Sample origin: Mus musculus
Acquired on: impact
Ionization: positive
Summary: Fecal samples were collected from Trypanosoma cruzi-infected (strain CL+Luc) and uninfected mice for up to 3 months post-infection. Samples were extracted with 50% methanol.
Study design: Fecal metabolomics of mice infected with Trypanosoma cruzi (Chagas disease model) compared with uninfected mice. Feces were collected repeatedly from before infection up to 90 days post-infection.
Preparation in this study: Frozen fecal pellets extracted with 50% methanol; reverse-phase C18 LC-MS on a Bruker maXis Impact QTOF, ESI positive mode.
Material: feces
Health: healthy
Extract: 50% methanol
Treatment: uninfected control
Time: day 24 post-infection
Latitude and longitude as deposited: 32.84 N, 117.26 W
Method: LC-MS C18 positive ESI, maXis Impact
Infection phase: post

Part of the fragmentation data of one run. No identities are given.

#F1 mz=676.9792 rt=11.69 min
117.0975 64
233.1767 66
389.2542 61
431.2835 62
438.7918 79
446.2838 50
447.2858 56
496.3308 56
525.8605 63
555.3636 62
562.3745 60
621.4148 61
656.1890 62
656.4367 84
674.1867 72
674.4481 56
674.6954 100
675.4556 56

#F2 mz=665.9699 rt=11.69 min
117.0952 62
226.9554 50
380.2459 42
389.2516 39
424.2711 42
454.2910 54
467.8151 40
475.3105 46
490.3115 47
496.3349 58
504.3280 53
525.3538 44
533.3526 48
577.3668 42
663.4357 76
663.6940 100
663.9418 59
664.4415 53

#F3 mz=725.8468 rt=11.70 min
117.0957 45
380.2480 70
389.2527 58
409.2688 100
438.2906 87
438.7925 46
447.2953 79
467.3114 76
467.8133 48
496.3310 82
505.3352 59
525.3545 56
563.3789 59
621.4198 63
679.4616 69
706.1506 73
706.4882 81
706.8212 55

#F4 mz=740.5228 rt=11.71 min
117.0952 64
373.2411 60
402.2645 91
409.2704 84
431.2829 93
433.2777 58
438.2894 88
460.3026 84
467.3104 100
489.3240 97
491.3212 56
496.3305 69
518.3451 80
607.4008 57
665.4455 58
679.4641 56
723.4864 68
737.5003 85

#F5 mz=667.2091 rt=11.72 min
117.0948 75
133.0895 61
255.1587 61
351.2288 57
409.2769 59
424.2736 67
438.2891 70
439.2796 60
475.3078 61
489.3194 67
490.3159 57
496.8371 59
511.3378 97
518.3451 63
525.3536 91
533.3545 100
554.3765 90
583.3939 70

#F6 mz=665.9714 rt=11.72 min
117.0971 55
226.9565 72
409.2687 57
410.2551 54
475.3055 53
504.3315 56
505.3231 49
525.3586 49
526.3428 55
533.3521 50
541.3572 47
554.3746 58
577.8790 47
663.4395 100
663.6979 56
663.9362 51
664.1955 51
664.4347 48

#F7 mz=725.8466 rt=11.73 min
117.0956 49
351.2285 43
380.2497 68
389.2538 65
409.2709 94
409.7732 48
438.2910 100
447.2966 92
467.3114 89
467.8121 50
496.3312 87
496.8347 55
505.3363 63
525.3533 79
563.3765 60
621.4188 72
679.4629 78
706.1490 49

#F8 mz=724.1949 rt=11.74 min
117.0963 46
175.1370 56
380.2481 50
389.2526 67
409.2701 90
438.2910 96
447.2948 65
467.3111 100
496.3327 87
496.8341 46
505.3358 71
525.3531 57
525.8550 46
554.3726 57
563.3783 62
621.4186 68
679.4595 71
721.1645 41

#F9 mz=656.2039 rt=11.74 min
117.0948 73
380.2498 76
381.2364 65
388.2433 72
417.2590 70
419.2676 57
446.2886 61
453.2994 61
468.3020 75
477.3068 66
482.3142 65
504.3330 89
526.3474 56
533.3442 81
554.3827 59
569.3788 91
652.6917 76
652.9377 100

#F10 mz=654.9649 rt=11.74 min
117.0952 95
417.2631 42
419.2635 39
447.2926 46
453.2944 39
468.3004 61
475.2995 44
482.3179 55
540.3578 38
555.3685 42
569.8856 44
583.3857 44
584.3848 38
637.4176 43
651.4407 46
652.4324 89
652.6873 100
652.9387 53

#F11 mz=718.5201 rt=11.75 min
117.0957 72
175.1373 50
380.2484 67
389.2520 66
409.2720 100
438.2888 96
438.7907 53
447.2939 77
467.3127 95
467.8149 47
496.3315 88
505.3368 71
525.3540 55
554.3726 51
563.3760 49
621.4197 57
679.4588 47
714.9819 45

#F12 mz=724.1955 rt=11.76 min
117.0956 48
175.1367 40
380.2487 54
389.2532 60
409.2690 78
409.7704 40
438.2901 100
438.7928 45
447.2962 74
467.3108 87
496.3303 65
496.8330 40
505.3370 64
525.3521 63
554.3759 46
563.3767 48
621.4213 65
679.4604 76

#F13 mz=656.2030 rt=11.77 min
157.1266 75
359.2284 68
402.2670 65
417.2660 66
424.2734 100
424.7809 69
446.2895 97
453.2901 69
482.3259 69
496.3309 86
511.3354 78
518.3481 67
526.3486 64
533.3544 71
554.3683 76
562.3711 84
652.6863 79
652.9401 90

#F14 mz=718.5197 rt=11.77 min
117.0953 52
175.1376 48
233.1782 37
380.2469 58
389.2527 44
409.2700 100
438.2910 96
438.7923 34
447.2951 93
467.3123 84
467.8120 39
496.3345 86
505.3352 65
525.3514 60
554.3745 42
563.3796 42
621.4166 52
679.4638 41

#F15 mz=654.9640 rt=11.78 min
117.0940 48
388.2402 45
395.2522 55
424.2749 54
460.3038 63
461.3008 60
475.3050 63
482.3180 54
496.3320 63
497.3246 43
525.3500 53
533.8478 42
540.3627 43
548.3678 50
569.3790 45
651.9380 47
652.4352 100
652.6862 68

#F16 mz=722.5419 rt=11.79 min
117.0958 38
380.2491 57
389.2534 58
409.2702 69
409.7717 34
438.2909 100
438.7918 50
447.2948 77
467.3105 85
467.8132 42
496.3323 86
505.3368 52
525.3531 51
525.8537 32
554.3736 46
563.3775 43
621.4202 47
679.4624 61

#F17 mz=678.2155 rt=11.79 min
117.0946 49
175.1369 38
351.2278 45
380.2540 48
389.2567 47
438.7875 42
460.2980 37
461.3019 37
467.3117 100
495.2799 40
496.3356 43
518.3517 40
525.3526 40
554.8821 61
607.3889 42
607.8873 39
621.4293 38
659.4602 54

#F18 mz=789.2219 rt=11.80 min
87.0491 32
99.0848 31
117.0958 37
388.2491 32
417.2657 36
446.2872 54
447.2968 31
467.3111 51
475.3089 45
496.3321 30
533.3492 37
679.4570 39
725.4984 65
725.8330 70
737.5026 30
740.1679 60
740.5068 100
740.8457 72

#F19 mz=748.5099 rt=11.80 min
725.5018 92
725.8337 100
726.1693 73
726.5032 37
726.8369 16
727.1718 6
744.8456 7
745.1830 8
745.5138 8
745.8382 5

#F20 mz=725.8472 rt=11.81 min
117.0956 49
380.2489 63
389.2525 65
409.2708 87
438.2914 100
438.7945 52
447.2952 85
467.3119 99
467.8126 54
496.3322 86
496.8347 45
505.3370 57
525.3530 72
525.8549 42
554.3751 44
563.3787 56
621.4205 60
679.4603 63

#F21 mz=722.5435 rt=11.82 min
117.0961 50
380.2495 63
389.2540 56
409.2689 100
409.7714 39
438.2906 96
438.7943 44
447.2955 92
467.3121 90
467.8140 50
496.3328 100
496.8340 44
505.3357 63
525.3517 66
554.3737 59
563.3800 54
621.4182 67
679.4628 70

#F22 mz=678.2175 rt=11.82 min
117.0964 3
133.0922 3
313.1975 3
351.2261 3
380.2602 3
431.2782 4
438.2913 4
438.7997 3
462.2868 3
467.3105 5
468.3078 3
495.2787 4
496.3347 6
549.3441 3
578.3672 3
583.3989 4
675.4572 3
678.2078 100

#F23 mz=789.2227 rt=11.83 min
99.0857 42
117.0963 49
347.2054 38
380.2449 41
388.2453 38
438.2883 38
446.2878 71
475.3051 45
496.3335 37
504.3290 43
533.3506 47
562.3718 47
725.5009 100
725.8408 56
726.1733 59
737.5015 51
740.1765 49
740.5162 91

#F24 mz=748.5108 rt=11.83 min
725.5010 97
725.8356 100
726.1694 70
726.5016 38
726.8375 13
727.1668 6
744.8401 10
745.1845 12
745.5089 6
745.8390 5

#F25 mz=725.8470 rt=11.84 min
117.0952 42
380.2493 59
389.2536 58
409.2684 83
438.2906 93
438.7921 42
447.2952 77
467.3111 100
467.8122 45
496.3325 90
496.8345 48
505.3360 59
525.3522 68
525.8540 36
554.3721 48
563.3779 52
621.4196 55
679.4600 66

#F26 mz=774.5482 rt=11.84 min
117.0962 22
172.1103 14
380.2484 14
409.7681 15
424.2738 23
438.2871 16
453.2960 21
467.3096 17
496.3300 23
511.3370 21
563.3738 14
621.4199 13
725.4958 86
725.8353 100
726.1675 87
726.5011 32
737.5029 13
767.5135 16

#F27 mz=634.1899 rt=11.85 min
108.0913 34
117.0967 41
158.9669 71
226.9562 100
403.2533 24
431.2810 26
446.2947 44
447.2975 27
482.3081 24
504.8293 29
533.8516 24
547.3631 25
554.8912 33
630.6737 86
630.9298 57
631.1725 41
631.4068 73
632.4054 33

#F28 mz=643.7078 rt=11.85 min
395.2503 48
439.2843 57
467.3135 46
468.3083 50
482.3111 54
489.3262 65
497.8260 48
511.3398 48
526.3428 73
554.3774 44
555.3701 65
569.3751 50
570.8633 46
591.8894 43
640.4139 52
640.9191 100
641.4298 87
641.9269 78

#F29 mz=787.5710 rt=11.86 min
99.0851 47
117.0968 61
417.2695 79
424.2713 46
447.2918 46
467.3078 59
475.3067 71
496.3347 54
504.3272 77
525.3495 51
533.3498 46
563.3760 53
725.5015 62
725.8397 54
726.1653 42
740.1757 82
740.5093 100
740.8559 43

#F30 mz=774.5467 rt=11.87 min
117.0959 23
175.1384 18
366.2323 18
395.2554 18
409.2719 33
419.2651 17
424.2798 25
438.2923 18
447.2949 20
453.2909 17
467.3091 18
467.8156 18
482.3128 21
725.4987 74
725.8357 100
726.1694 60
726.5037 22
767.5150 23

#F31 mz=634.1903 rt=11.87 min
89.0672 25
108.0901 24
117.0952 24
158.9695 51
226.9548 100
359.2251 25
419.2648 27
475.3063 53
482.3176 34
496.3315 27
554.3774 27
585.3972 24
598.4081 28
630.6686 48
630.9220 52
631.1691 41
631.4090 84
632.4180 43

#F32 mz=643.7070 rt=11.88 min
117.0945 47
380.2447 62
433.2830 46
438.2892 62
447.2924 48
467.3130 88
489.3259 45
496.3311 66
540.3605 56
541.3541 71
547.3624 54
583.3915 55
620.4112 48
640.4079 84
640.9068 100
641.4268 76
641.6837 53
641.9358 71

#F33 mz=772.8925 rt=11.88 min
117.0963 16
175.1375 21
424.2750 24
438.2896 20
447.2962 20
453.2978 35
482.3184 27
482.8175 21
496.3326 18
505.3368 22
511.3408 21
569.3746 21
725.5009 87
725.8340 100
726.1677 61
726.5012 28
737.5117 27
767.5120 16

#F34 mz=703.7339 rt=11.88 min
99.0863 6
108.0916 4
117.0971 11
380.2425 7
409.2620 5
410.2528 6
447.2867 5
467.3145 6
490.3146 5
526.3497 5
547.3647 5
613.3988 5
667.2014 5
667.4431 8
700.2202 5
700.4683 6
700.7218 8
703.7243 100

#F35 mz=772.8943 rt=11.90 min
389.2495 20
395.2559 24
409.2725 28
424.2753 23
438.2914 33
447.2952 26
453.2947 20
467.3128 26
482.3202 30
511.3355 22
525.3514 24
679.4591 27
709.4692 23
725.5009 71
725.8347 100
726.1693 52
726.5044 25
737.5073 22

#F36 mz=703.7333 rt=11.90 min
117.0967 64
166.0970 55
175.1379 52
226.9572 100
401.2583 43
409.2786 61
411.2625 44
453.2931 64
533.3453 50
547.3640 43
548.3668 45
583.8989 44
584.3922 44
667.4504 82
679.4530 61
700.2164 63
700.7231 59
701.8147 92

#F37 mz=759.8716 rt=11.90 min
99.0855 22
117.0973 21
132.1100 17
175.1356 25
409.2693 20
431.2842 33
438.2954 21
447.2943 21
460.3034 27
467.3127 19
489.3257 23
496.3308 23
518.3466 25
525.3530 25
740.1730 74
740.5107 100
740.8413 49
741.1752 18

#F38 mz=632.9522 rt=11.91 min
90.9809 46
117.0944 34
158.9687 51
226.9562 100
351.2321 40
366.2326 41
410.2647 34
424.7736 37
460.3060 60
461.7961 41
467.3094 39
518.3442 46
525.3484 47
540.3591 38
583.4050 37
630.6754 47
630.9223 55
631.4041 71

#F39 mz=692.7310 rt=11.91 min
99.0872 32
117.0968 30
367.2274 26
381.2455 34
424.2752 25
439.2838 31
497.3257 28
562.3785 28
584.3972 44
655.9327 33
656.4393 35
678.2134 40
678.4446 25
689.2125 100
689.4581 67
689.7112 65
690.2054 31
690.4642 25

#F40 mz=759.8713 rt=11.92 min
117.0938 47
389.2492 58
409.2708 48
431.2823 52
438.2878 56
447.2976 43
460.3055 54
467.3124 41
489.3274 39
496.3366 61
505.3369 39
525.3553 51
665.4442 40
737.4957 42
740.1765 92
740.5084 100
740.8440 66
741.1732 39

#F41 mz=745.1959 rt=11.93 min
409.2674 6
438.2876 6
447.2956 6
467.3127 7
725.4990 86
725.7538 5
725.8327 100
726.1691 58
726.5018 26
726.8345 10
741.5116 13
741.8423 6

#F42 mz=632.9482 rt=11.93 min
117.0944 46
151.0901 48
158.9671 54
175.1363 41
177.1173 35
226.9548 100
409.2688 44
438.2870 48
460.2960 43
467.3122 42
490.3126 45
497.3265 55
505.3348 43
525.3524 44
609.3878 38
621.4205 35
630.6683 44
631.4045 67

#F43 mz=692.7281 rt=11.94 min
115.0800 58
177.1180 57
467.3073 64
490.3177 50
497.3291 71
548.3510 66
555.3663 64
563.3733 47
577.3818 52
584.8883 49
621.4039 57
655.9462 53
656.4482 56
681.4543 75
681.7081 47
689.2078 72
689.4594 100
689.7157 67

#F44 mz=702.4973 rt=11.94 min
117.0973 73
175.1384 57
226.9534 94
395.2529 58
417.2744 46
447.2950 82
461.2942 46
467.3143 67
525.3514 46
554.3706 55
670.9500 48
681.9581 100
682.4592 50
698.9620 58
699.4734 46
699.7215 52
699.9618 47
700.4691 79

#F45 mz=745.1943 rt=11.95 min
380.2499 10
389.2520 7
409.2679 13
438.2908 10
438.7890 8
447.2920 11
467.3140 13
496.3313 7
505.3414 7
554.3776 7
621.4222 8
679.4693 7
725.5007 99
725.8343 100
726.1713 63
726.5079 30
726.8364 11
741.5130 9

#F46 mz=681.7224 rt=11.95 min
177.1161 17
397.2508 18
446.2810 17
468.3017 16
475.3083 21
497.3192 19
504.3235 16
555.8588 16
562.3696 17
645.4296 18
667.1903 19
667.4481 20
677.9484 22
678.2050 100
678.4535 85
678.7056 84
678.9637 26
679.4675 18

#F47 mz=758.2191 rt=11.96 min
117.0945 77
157.1243 47
175.1380 49
402.2610 53
409.2697 73
431.2862 50
438.2909 100
447.2964 48
460.3062 88
489.3224 82
496.3285 55
518.3496 54
525.3568 69
576.3845 45
621.4202 46
679.4643 57
737.4935 55
755.1862 73

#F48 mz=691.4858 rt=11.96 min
99.0851 77
117.0974 61
395.2538 62
409.2711 94
475.3071 72
496.3283 82
497.3286 57
505.3325 81
540.3552 62
621.4137 64
642.4334 56
670.9577 100
688.4724 60
688.7136 67
688.9617 64
689.2166 100
689.4595 80
691.4767 79

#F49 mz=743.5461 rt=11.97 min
117.0965 9
409.2709 12
438.2918 11
447.2921 13
467.3126 11
496.3344 11
496.8341 9
505.3343 9
725.5013 70
725.8323 60
726.1671 26
726.4990 9
737.4986 11
740.1747 58
740.5087 100
740.8453 52
741.1778 35
741.5154 11

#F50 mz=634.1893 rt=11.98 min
158.9672 53
226.9534 74
380.2466 68
403.2470 52
409.2707 57
431.2763 51
438.2897 100
461.2938 51
467.3115 73
467.8129 53
490.3155 51
496.3264 73
525.3558 70
525.8525 51
548.3561 74
554.3710 51
555.3661 52
577.3766 58

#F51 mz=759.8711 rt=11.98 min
117.0956 83
402.2628 80
409.2681 83
431.2844 64
438.2888 85
447.2935 67
460.3038 87
467.3112 72
489.3232 100
496.3301 77
518.3453 72
518.8461 58
547.3624 68
554.3723 68
621.4186 59
665.4474 58
679.4583 59
737.4982 74

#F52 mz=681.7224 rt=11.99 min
117.0949 49
175.1381 46
388.2462 46
431.2830 42
453.2843 42
461.2928 46
482.3138 44
512.3309 52
526.3354 49
540.3589 64
548.3598 58
570.3731 52
613.4059 52
667.4493 45
678.2039 100
678.4513 99
678.6995 65
679.4666 68

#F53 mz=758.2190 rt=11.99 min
117.0959 77
175.1378 54
233.1776 54
375.2383 51
380.2464 65
389.2540 65
409.2706 66
431.2827 55
438.2901 63
447.2951 54
460.3005 100
467.3124 88
489.3194 68
496.3305 64
518.3430 73
547.3693 51
679.4586 61
737.5018 60

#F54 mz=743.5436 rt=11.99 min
389.2546 22
409.2703 41
438.2889 26
447.2968 26
467.3123 32
496.3299 27
496.8316 23
505.3372 21
525.3519 30
679.4597 19
725.4991 91
725.8340 78
726.1667 44
737.5020 27
740.1714 77
740.5079 100
740.8448 77
741.1799 30

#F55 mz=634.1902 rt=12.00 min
226.9570 100
380.2490 63
403.2518 60
409.2719 72
409.7710 60
438.2894 76
461.2976 88
467.3090 85
490.3135 64
496.3364 70
496.8365 57
525.3534 81
525.8591 59
547.3627 62
548.3585 82
554.3727 57
606.3993 50
631.4062 52

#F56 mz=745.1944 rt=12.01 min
175.1363 24
380.2460 27
409.2674 34
438.2901 39
438.7915 28
447.2948 28
467.3112 52
467.8128 31
496.3314 36
505.3354 25
525.3531 34
563.3777 25
679.4592 32
725.4973 85
725.8339 100
726.1666 63
726.5001 30
737.5011 37

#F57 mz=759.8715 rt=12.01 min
117.0942 58
175.1366 60
380.2514 54
402.2597 56
409.2678 72
431.2824 95
438.2910 100
447.2983 55
460.3045 87
467.3089 85
489.3220 83
496.3311 83
518.3469 92
525.3542 62
547.3610 56
554.3739 60
679.4611 71
737.5047 66

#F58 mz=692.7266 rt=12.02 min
117.0957 71
133.0895 69
226.9533 71
380.2508 72
409.2654 92
431.2818 66
438.7919 60
447.2906 60
467.3071 68
490.3170 73
496.3297 100
563.3757 65
583.3958 95
612.4061 70
621.4120 74
679.4444 80
681.4500 76
681.7126 71

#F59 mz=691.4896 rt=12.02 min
117.0956 59
388.2457 47
409.2686 56
431.2793 56
438.2876 45
439.2780 48
467.3099 51
496.3268 42
518.3398 47
526.3406 66
583.3927 49
584.3868 42
612.4105 47
670.7011 52
670.9514 100
671.2075 66
689.2111 43
689.4475 48

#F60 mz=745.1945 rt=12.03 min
117.0961 42
380.2482 45
389.2518 47
409.2699 57
438.2913 76
438.7928 36
447.2930 55
467.3130 81
467.8159 36
496.3349 68
496.8366 41
505.3365 53
525.3527 38
679.4573 47
725.4976 81
725.8347 100
726.1690 56
737.5044 52

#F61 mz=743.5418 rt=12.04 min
380.2489 51
409.2691 60
438.2915 68
447.2978 64
467.3120 61
496.3306 66
496.8353 43
505.3362 49
525.3514 50
563.3777 36
679.4592 50
725.4962 65
725.8326 50
737.5044 51
740.1766 39
740.2450 47
740.5052 100
740.8439 48

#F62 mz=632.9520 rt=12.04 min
158.9707 55
226.9549 51
389.2509 50
409.2713 100
432.2719 66
438.2885 57
447.2917 63
460.2993 50
467.3127 69
490.3150 54
496.3355 90
497.3297 48
518.3431 50
519.3372 56
525.3524 53
525.8563 57
554.3718 54
577.8815 48

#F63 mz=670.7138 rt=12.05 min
388.2477 37
395.2534 41
405.2452 37
417.2651 45
432.2701 39
439.2811 34
447.2901 35
482.3165 35
497.3230 34
504.3326 42
505.3368 38
569.3755 33
633.9330 34
656.4427 47
666.9659 33
667.1989 99
667.4479 100
667.7016 77

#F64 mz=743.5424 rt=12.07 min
117.0964 53
380.2486 69
389.2511 60
409.2697 84
438.2899 99
447.2953 83
467.3129 100
496.3344 82
505.3336 63
525.3574 74
554.3748 64
563.3787 54
583.3978 52
725.4994 53
725.8354 51
737.5005 71
740.2487 64
740.5047 91

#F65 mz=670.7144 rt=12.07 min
395.2536 38
417.2676 49
424.2724 37
453.2966 38
468.3035 54
475.3104 52
497.3265 42
525.3397 38
533.3489 45
554.3704 41
555.3669 42
591.3864 37
613.9095 39
634.4357 46
656.4366 53
667.1989 97
667.4496 100
667.7100 51

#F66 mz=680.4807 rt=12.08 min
133.0913 49
157.1262 42
409.2684 44
438.2954 42
446.2921 43
460.3000 41
467.3060 44
475.3123 56
504.3305 58
533.3540 40
569.3804 42
592.3877 43
598.3987 43
645.1913 38
659.9445 61
677.4163 100
678.4148 51
678.4602 61

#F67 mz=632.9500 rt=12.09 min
158.9680 47
226.9547 72
380.2501 75
389.2533 70
409.2698 61
409.7729 54
432.2733 54
438.2920 72
447.2927 56
467.3090 100
496.3308 97
496.8318 48
525.3527 81
525.8510 50
526.3556 46
554.3752 77
609.3834 55
631.4099 46

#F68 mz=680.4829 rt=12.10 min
117.0948 33
133.0898 39
431.2838 35
433.2773 37
446.2786 37
467.3116 39
496.3287 40
511.3360 42
525.3471 52
540.3557 53
563.3749 37
585.3745 33
621.4157 40
659.6951 32
659.9468 57
660.2000 33
677.4153 100
677.4520 91

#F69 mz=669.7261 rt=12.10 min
117.0949 21
158.9683 17
226.9562 35
410.2633 16
468.3001 19
497.3238 19
511.3328 18
533.3459 18
623.3945 16
649.4291 20
665.9536 19
666.2068 100
666.4605 89
666.7064 69
666.9544 55
667.1962 46
667.4456 49
667.7047 17

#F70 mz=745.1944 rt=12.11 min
117.0956 47
380.2483 60
389.2533 56
409.2699 87
438.2893 90
438.7911 46
447.2939 75
467.3101 98
496.3331 100
505.3354 56
525.3533 76
525.8543 44
554.3752 52
563.3785 50
583.3949 43
621.4184 53
679.4592 60
737.5016 72

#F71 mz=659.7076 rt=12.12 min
117.0967 31
226.9560 26
395.2550 26
409.2679 23
438.2900 24
482.8179 23
496.3337 24
511.3430 23
525.3547 27
555.3627 27
555.8654 25
644.9360 31
645.1885 45
645.4315 24
656.1912 100
656.4401 84
656.6940 77
656.9319 26

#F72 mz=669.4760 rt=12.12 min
117.0971 15
133.0909 22
226.9532 26
439.2819 16
497.3198 16
519.3354 16
569.3785 16
583.3971 18
649.4349 16
651.4294 16
665.9542 41
666.2055 86
666.4576 100
666.7094 57
666.9538 44
667.1989 32
667.4485 27
667.7852 18

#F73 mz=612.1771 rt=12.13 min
87.0484 47
117.0954 63
158.9682 64
175.1379 57
200.9543 100
226.9505 61
351.2273 68
389.2528 79
409.2668 56
438.2898 49
467.3080 65
475.3069 51
496.3309 66
504.3290 65
505.3341 54
554.8756 54
569.3882 50
609.3522 49

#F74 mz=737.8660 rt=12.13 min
117.0958 70
186.1281 36
351.2288 39
380.2478 66
389.2542 55
409.2699 65
438.2904 97
438.7928 37
447.2944 77
467.3104 100
467.8116 46
496.3315 72
505.3361 59
525.3561 55
554.3761 42
563.3781 60
621.4167 48
679.4612 56
